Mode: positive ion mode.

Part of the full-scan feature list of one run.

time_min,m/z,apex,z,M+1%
2.31,439.223,7.9e3,2,50
2.31,571.313,7.8e3,-,-
2.31,544.057,7.2e3,2,35
2.31,571.060,6.9e3,2,42
2.31,543.805,6.2e3,-,-
2.31,393.203,4.9e3,2,38
2.31,724.736,4.4e3,3,95
2.31,364.954,4.3e3,-,-
2.31,761.071,4.0e3,3,94
2.31,375.188,1.4e4,1,21
2.31,439.228,7.0e3,2,57
2.31,399.232,5.5e3,2,36
2.31,569.067,5.4e3,2,66
2.31,400.465,4.7e3,2,48
2.31,230.138,4.6e3,-,-
2.31,570.805,4.6e3,-,-
2.31,408.736,4.3e3,2,51
2.31,443.758,4.0e3,2,55
2.31,324.675,3.5e3,-,-
2.32,551.560,1.5e4,-,-
2.32,551.309,1.1e4,2,93
2.32,734.740,8.3e3,3,125
2.32,569.318,5.9e3,-,-
2.32,589.303,5.1e3,2,58
2.32,356.194,4.7e3,-,-
2.32,552.062,4.0e3,-,-
2.32,561.046,3.9e3,-,-
2.32,403.854,3.8e3,3,105
2.32,591.351,3.7e3,3,88
2.32,334.139,6.4e3,-,-
2.32,482.242,4.4e3,2,51
2.33,346.222,9.1e3,-,-
2.33,348.176,7.8e3,1,28
2.33,436.219,4.6e3,-,-
2.33,229.155,1.4e4,-,-
2.33,279.096,6.6e3,-,-
2.33,308.704,5.8e3,-,-
2.33,463.221,5.5e3,-,-
2.33,276.181,5.4e3,-,-
2.33,421.554,4.6e3,3,69
